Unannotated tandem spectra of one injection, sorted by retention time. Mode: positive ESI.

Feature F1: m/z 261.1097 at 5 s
<peaks>
188.033 | 10
195.935 | 10
195.958 | 6
196.001 | 8
209.068 | 8
213.966 | 6
261.110 | 100
</peaks>

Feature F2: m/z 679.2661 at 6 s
<peaks>
274.025 | 3
287.055 | 4
293.023 | 4
321.056 | 5
337.106 | 44
338.109 | 7
338.149 | 4
365.098 | 6
365.135 | 100
366.102 | 6
366.139 | 24
367.158 | 3
373.075 | 4
403.971 | 3
422.162 | 3
461.840 | 4
466.865 | 3
527.794 | 3
531.541 | 5
542.638 | 3
543.749 | 3
575.034 | 4
622.032 | 7
623.673 | 5
</peaks>

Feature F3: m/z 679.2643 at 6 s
<peaks>
164.918 | 3
318.961 | 3
337.104 | 38
338.107 | 10
364.433 | 3
365.136 | 100
366.141 | 14
366.900 | 2
367.133 | 2
387.047 | 3
402.840 | 3
411.180 | 3
482.930 | 2
503.990 | 3
504.822 | 2
508.539 | 3
510.957 | 3
528.047 | 2
565.919 | 3
584.694 | 2
622.047 | 4
622.968 | 2
630.914 | 2
642.786 | 3
677.093 | 2
</peaks>

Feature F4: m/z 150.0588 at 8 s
<peaks>
105.029 | 54
121.944 | 11
134.057 | 10
150.061 | 100
</peaks>

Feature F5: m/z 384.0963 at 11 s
<peaks>
149.055 | 100
189.034 | 17
214.907 | 15
216.949 | 31
253.055 | 30
257.992 | 24
258.974 | 20
268.990 | 15
282.204 | 16
285.882 | 17
313.914 | 19
320.006 | 15
331.015 | 16
331.033 | 16
331.217 | 38
333.249 | 19
334.259 | 16
341.019 | 53
348.916 | 16
351.022 | 96
354.923 | 16
355.095 | 43
355.147 | 16
356.106 | 19
357.107 | 16
365.904 | 19
372.853 | 16
376.842 | 16
</peaks>

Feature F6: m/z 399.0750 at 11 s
<peaks>
149.056 | 26
160.987 | 5
179.002 | 6
197.013 | 6
199.934 | 6
214.915 | 30
215.015 | 8
222.014 | 5
229.204 | 6
232.926 | 22
234.962 | 16
250.936 | 25
254.904 | 6
267.049 | 6
285.074 | 7
314.373 | 5
348.422 | 5
348.960 | 8
350.946 | 7
362.991 | 5
364.916 | 8
368.915 | 5
371.077 | 18
372.896 | 5
380.898 | 6
389.089 | 9
397.291 | 5
399.072 | 100
</peaks>

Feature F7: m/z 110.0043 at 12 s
<peaks>
82.009 | 100
83.041 | 14
83.054 | 22
86.986 | 27
93.040 | 24
96.984 | 16
100.020 | 68
101.016 | 14
105.000 | 83
106.002 | 13
110.005 | 70
</peaks>

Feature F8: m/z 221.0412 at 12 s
<peaks>
87.967 | 5
90.972 | 28
98.970 | 5
100.980 | 5
109.985 | 5
112.883 | 4
128.028 | 4
130.003 | 4
132.883 | 5
149.005 | 4
154.995 | 7
159.047 | 19
164.028 | 6
174.037 | 4
176.118 | 6
177.059 | 100
178.053 | 4
183.012 | 5
185.002 | 6
190.057 | 7
192.039 | 5
195.030 | 8
198.884 | 7
203.040 | 21
204.085 | 8
218.991 | 6
219.200 | 5
221.040 | 93
</peaks>

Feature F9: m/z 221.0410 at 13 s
<peaks>
80.950 | 7
87.970 | 10
98.980 | 6
112.988 | 7
118.084 | 6
126.054 | 6
136.063 | 7
147.110 | 7
157.038 | 9
158.120 | 6
160.035 | 11
161.029 | 84
163.001 | 7
164.026 | 21
165.016 | 8
169.019 | 10
176.075 | 8
177.026 | 8
177.059 | 75
177.099 | 8
190.052 | 26
195.003 | 6
196.018 | 11
203.039 | 17
203.107 | 7
204.987 | 7
209.068 | 9
221.044 | 100
</peaks>

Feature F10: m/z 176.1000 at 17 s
<peaks>
113.067 | 9
115.082 | 4
116.067 | 4
121.033 | 1
130.094 | 2
158.089 | 1
159.074 | 100
160.076 | 3
176.101 | 24
</peaks>

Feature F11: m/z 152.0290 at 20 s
<peaks>
97.060 | 8
101.066 | 8
110.978 | 7
126.061 | 6
132.021 | 6
133.017 | 6
134.040 | 5
140.038 | 6
152.029 | 100
</peaks>

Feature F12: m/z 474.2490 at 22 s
<peaks>
86.093 | 20
132.099 | 100
133.100 | 3
139.074 | 2
142.082 | 2
156.076 | 2
163.073 | 20
164.079 | 7
165.067 | 2
176.097 | 2
182.077 | 2
227.104 | 2
233.087 | 2
261.128 | 2
275.178 | 2
278.103 | 2
293.107 | 2
315.065 | 2
327.137 | 3
337.107 | 2
338.102 | 4
345.686 | 2
346.103 | 2
347.027 | 2
350.143 | 2
378.045 | 2
453.704 | 2
463.841 | 2
</peaks>

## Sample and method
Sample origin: Homo sapiens
Instrument: maXis
Material: skin
Clinical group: healthy
Data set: DrugMetabolism
